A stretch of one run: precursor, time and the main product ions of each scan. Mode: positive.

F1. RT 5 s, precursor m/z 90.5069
57.9351:19 61.0287:4 74.9379:5 78.9989:11 84.9456:4 88.0043:100

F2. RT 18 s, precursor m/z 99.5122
55.0546:2 57.9351:3 59.0494:3 72.0444:4 78.9990:9 81.0701:9 83.0857:2 88.0043:100 97.0096:40

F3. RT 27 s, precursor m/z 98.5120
51.0822:2 55.0547:3 56.9650:3 57.0341:3 57.0454:3 57.0700:3 57.9352:35 71.0494:3 72.0447:3 76.9929:3 77.9988:37 81.0698:38 87.0041:100 90.9480:7 96.0098:15

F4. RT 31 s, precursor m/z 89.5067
55.9348:5 61.0287:29 68.9936:3 71.9293:4 72.9372:26 77.9988:41 87.0041:100

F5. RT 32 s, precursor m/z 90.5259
56.9652:11 57.9350:17 69.9938:3 72.9373:2 74.9377:3 78.9988:13 84.9461:2 88.0043:100

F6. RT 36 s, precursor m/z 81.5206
50.3261:3 54.0155:2 56.9652:100 58.5050:72 67.5100:91 76.5151:26 76.7490:3

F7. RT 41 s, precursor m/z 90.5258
56.9652:100 63.0330:2 68.0120:2 70.0126:9 72.9373:7 74.9755:2 79.0178:21 88.0043:12 88.0232:9

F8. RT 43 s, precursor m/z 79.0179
56.9652:85 58.5049:30 61.0287:3 67.5101:100 74.9754:2 76.5152:30 79.0179:3 79.0214:2

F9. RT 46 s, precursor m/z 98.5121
68.9936:2 72.9371:5 77.9988:24 87.0041:100 90.9478:8 96.0094:9

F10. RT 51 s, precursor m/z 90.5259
56.9652:100 70.0129:5 72.9208:4 72.9372:8 79.0181:13 88.0044:4

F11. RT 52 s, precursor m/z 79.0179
56.9651:81 58.5049:31 61.0288:4 67.5100:100 74.9756:3 76.5152:26 79.0174:3

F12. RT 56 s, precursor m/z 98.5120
68.9936:2 72.9371:4 77.9988:30 81.0700:3 87.0041:100 90.9477:9 96.0094:5

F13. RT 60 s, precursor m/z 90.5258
56.9651:100 63.0330:2 70.0127:9 72.9372:9 74.9754:3 79.0179:19 88.0044:8 88.0233:9

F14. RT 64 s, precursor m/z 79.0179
56.9651:84 58.5049:30 61.0287:5 67.5100:100 74.9753:3 76.5152:30 79.0178:2 79.0214:2

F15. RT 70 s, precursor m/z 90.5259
56.9652:100 62.0322:3 63.0330:3 70.0127:8 72.9372:10 74.9755:3 79.0179:20 88.0043:10 88.0232:3

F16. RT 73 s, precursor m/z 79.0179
56.9652:81 58.5049:34 61.0286:6 63.9980:3 67.5101:100 74.9755:3 76.5152:30 79.0175:3

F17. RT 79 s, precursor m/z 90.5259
56.9652:100 63.0330:2 70.0127:9 72.9372:6 74.9756:4 79.0180:31 88.0044:4 88.0233:3

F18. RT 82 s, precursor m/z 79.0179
56.9652:79 58.5049:33 61.0287:6 67.5101:100 74.9754:2 76.5152:26 79.0178:3 79.0215:2

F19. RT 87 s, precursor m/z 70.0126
56.9652:100 58.5049:71 67.5100:93

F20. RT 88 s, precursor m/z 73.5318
50.5163:17 55.0546:29 58.9982:6 59.5215:100 62.0241:15 67.6249:3 68.5266:24 71.0293:52

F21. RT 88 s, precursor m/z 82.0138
53.0188:2 58.9982:11 62.0241:19 71.0292:100 80.0345:8 82.0140:7

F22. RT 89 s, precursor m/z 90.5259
56.9651:100 70.0127:7 79.0180:23 88.0043:2 88.0234:5

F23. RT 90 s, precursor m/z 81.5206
56.9651:100 58.9982:11 74.9759:3 77.0086:12 79.0182:3

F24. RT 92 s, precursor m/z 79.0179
56.9651:90 58.5049:34 61.0287:3 67.5100:100 74.9754:3 76.5152:31 79.0179:3

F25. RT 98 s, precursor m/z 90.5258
56.9651:100 61.0286:2 62.0320:4 63.0329:7 70.0128:7 72.9372:4 79.0179:22 88.0044:8 88.0234:7

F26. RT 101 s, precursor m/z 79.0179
56.9651:100 58.5049:69 61.0287:3 67.5101:85 76.5153:29 79.0178:3

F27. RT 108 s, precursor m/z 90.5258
56.9651:100 61.0286:3 62.0319:4 63.0328:7 70.0128:7 72.9373:7 79.0179:20 88.0045:11 88.0234:7

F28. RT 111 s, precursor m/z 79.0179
56.9652:92 58.5049:49 61.0288:5 67.5101:100 76.5152:23 79.0215:3

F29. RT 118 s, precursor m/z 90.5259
56.9652:100 63.0229:2 63.0329:4 70.0126:2 72.0281:10 72.9374:2 79.0179:26 88.0044:16 88.0234:6

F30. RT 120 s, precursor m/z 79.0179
56.9652:86 58.5049:36 61.0287:3 63.9980:7 67.5101:100 74.9754:3 76.5152:29 79.0177:2 79.0215:10

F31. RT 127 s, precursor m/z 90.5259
56.9652:100 70.0128:6 72.0280:5 72.9374:5 74.9756:2 79.0180:23 88.0045:6 88.0234:2

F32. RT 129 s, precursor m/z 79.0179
56.9652:78 58.5049:33 61.0287:5 63.9979:3 67.5101:100 74.9755:3 76.5152:29 79.0216:4

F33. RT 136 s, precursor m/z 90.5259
56.9652:100 61.0286:2 63.0329:2 70.0128:7 72.9373:3 74.9754:2 79.0178:21 88.0045:7 88.0232:3

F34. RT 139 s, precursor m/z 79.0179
56.9652:79 58.5049:32 61.0287:6 67.5101:100 74.9755:2 76.5152:30 79.0174:3 79.0214:2

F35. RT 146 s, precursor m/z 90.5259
56.0023:3 56.9652:100 61.0286:3 63.0329:2 70.0128:7 72.9373:6 79.0180:25 88.0044:3 88.0235:8

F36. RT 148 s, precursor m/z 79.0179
56.9652:87 58.5049:31 61.0286:5 67.5101:100 74.9755:2 76.5152:31 79.0174:3 79.0215:3

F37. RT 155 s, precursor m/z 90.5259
56.9652:100 61.0287:4 62.0321:4 63.0330:9 70.0127:4 72.9371:4 74.9755:3 79.0179:22 88.0233:8

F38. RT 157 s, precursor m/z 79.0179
56.9652:80 58.5049:34 61.0109:3 61.0287:7 63.9980:8 67.5101:100 74.9755:2 76.5152:29 79.0215:13

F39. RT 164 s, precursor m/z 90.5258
56.9652:100 61.0287:3 62.0323:2 63.0329:4 70.0127:8 72.9372:8 74.9754:3 79.0181:24 88.0043:4 88.0233:7

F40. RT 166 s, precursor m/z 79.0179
56.9651:89 58.5049:36 61.0287:5 63.9980:2 67.5100:100 74.9755:2 76.5152:33 79.0177:2 79.0218:3

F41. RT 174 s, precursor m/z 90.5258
56.9652:100 61.0289:2 62.0321:2 63.0330:7 70.0126:2 74.9755:2 79.0180:22 88.0044:7 88.0233:9

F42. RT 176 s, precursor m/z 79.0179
56.9652:85 58.5049:34 61.0287:6 67.5101:100 74.9753:2 76.5152:30 79.0175:3 79.0215:2

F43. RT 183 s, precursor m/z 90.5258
56.9651:100 61.0286:3 62.0320:3 63.0328:3 70.0128:7 72.9373:3 79.0180:15 88.0233:2

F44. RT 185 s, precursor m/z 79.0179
56.9652:79 58.5049:31 61.0287:5 67.5101:100 74.9755:2 76.5152:29 79.0173:3

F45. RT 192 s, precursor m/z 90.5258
56.9651:100 62.0321:3 63.0330:3 65.0388:2 70.0127:8 72.9372:2 74.9755:2 79.0179:19 88.0232:3

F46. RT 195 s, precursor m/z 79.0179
56.9652:79 58.5049:30 61.0288:5 63.9979:2 67.5101:100 74.9754:2 76.5152:30 79.0173:3 79.0214:2

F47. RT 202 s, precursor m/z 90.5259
56.9652:100 63.0330:3 70.0130:2 72.9372:2 79.0179:29 88.0045:7 88.0234:4

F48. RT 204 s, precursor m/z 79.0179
56.9652:83 58.5049:36 61.0287:6 63.9980:2 67.5101:100 74.9755:3 76.5152:29 79.0173:3 79.0214:3

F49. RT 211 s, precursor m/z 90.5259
56.9652:100 61.0288:2 62.0320:2 63.0330:2 70.0128:9 72.9374:2 79.0179:21 88.0044:3 88.0234:3

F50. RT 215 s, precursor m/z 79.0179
56.9652:80 58.5049:34 61.0287:4 67.5100:100 74.9754:3 76.5152:31 79.0175:3 79.0214:3

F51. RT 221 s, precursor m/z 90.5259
56.9652:100 63.0330:6 70.0127:12 74.9755:3 79.0179:23 88.0044:3 88.0234:9

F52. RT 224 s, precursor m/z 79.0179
56.9652:79 58.5049:32 61.0287:4 63.9980:2 67.5101:100 74.9755:2 76.5152:28 79.0178:2 79.0213:2

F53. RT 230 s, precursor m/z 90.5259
56.9652:100 61.0287:3 63.0329:3 70.0127:8 72.9374:2 79.0180:25 88.0044:10 88.0234:10

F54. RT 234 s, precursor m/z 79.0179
56.9652:79 58.5049:33 61.0287:5 63.9980:3 67.5101:100 74.9754:2 76.5152:30 79.0174:3 79.0215:3

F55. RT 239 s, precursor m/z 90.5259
56.9652:100 70.0128:8 72.9373:2 74.9755:2 79.0180:23 88.0042:11 88.0233:5

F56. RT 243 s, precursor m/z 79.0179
56.9652:83 58.5049:35 61.0287:6 63.9980:2 67.5101:100 74.9754:3 76.5152:32 79.0174:3 79.0215:2

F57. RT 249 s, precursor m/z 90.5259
56.9652:100 61.0288:3 62.0322:2 70.0127:6 72.9372:2 74.9755:3 79.0180:24 88.0044:6 88.0234:6

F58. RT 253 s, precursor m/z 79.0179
56.9652:88 58.5049:36 61.0287:5 63.9980:2 67.5100:100 76.5152:32 79.0171:3 79.0214:3

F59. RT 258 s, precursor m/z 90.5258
56.9652:100 63.0330:3 70.0126:10 74.9755:2 79.0180:27 88.0044:5 88.0234:3

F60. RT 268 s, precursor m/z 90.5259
56.9652:100 63.0329:3 70.0127:11 74.9756:2 79.0179:23 88.0046:5 88.0232:5

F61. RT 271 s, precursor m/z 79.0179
56.9652:90 58.5049:38 61.0287:5 63.9979:3 67.5101:100 76.5153:32 79.0178:2 79.0218:4

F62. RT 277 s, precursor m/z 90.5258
56.9652:100 63.0328:3 70.0125:4 79.0180:27 88.0045:7 88.0231:8

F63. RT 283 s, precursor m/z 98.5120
60.0588:2 72.9375:4 77.9989:37 87.0041:100 90.9482:3 96.0095:7

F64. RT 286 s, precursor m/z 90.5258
56.9651:100 70.0126:7 74.9756:4 79.0179:26 88.0043:7 88.0232:6

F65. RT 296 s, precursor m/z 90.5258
56.9652:100 70.0126:8 74.9756:2 79.0180:22 88.0042:7 88.0235:8

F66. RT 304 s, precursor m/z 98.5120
72.9373:4 77.9988:30 81.0700:3 87.0041:100 90.9477:9 96.0094:6

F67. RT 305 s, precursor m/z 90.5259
56.9652:100 70.0126:7 79.0180:21 88.0043:9 88.0235:7

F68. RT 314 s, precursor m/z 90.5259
56.9652:100 70.0125:7 74.9756:4 79.0179:25 88.0042:9 88.0233:9

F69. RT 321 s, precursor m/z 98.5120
71.0496:3 72.9372:4 77.9988:29 87.0041:100 90.9477:5 96.0095:5

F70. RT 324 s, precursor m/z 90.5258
56.9652:100 70.0127:9 79.0180:26 88.0045:5 88.0233:7

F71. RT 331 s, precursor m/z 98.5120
68.9935:2 72.9372:10 77.9987:30 87.0041:100 90.9479:11 96.0095:8

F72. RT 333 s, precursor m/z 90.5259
56.9651:100 70.0126:7 79.0179:19 88.0045:6 88.0232:8

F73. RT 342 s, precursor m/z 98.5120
68.9938:3 72.9371:4 77.9988:31 81.0701:3 87.0041:100 90.9478:10 96.0094:6

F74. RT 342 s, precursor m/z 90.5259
56.9652:100 70.0128:6 74.9757:2 79.0179:20 88.0044:10 88.0231:10

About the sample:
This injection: run type: pooled QC
Dataset: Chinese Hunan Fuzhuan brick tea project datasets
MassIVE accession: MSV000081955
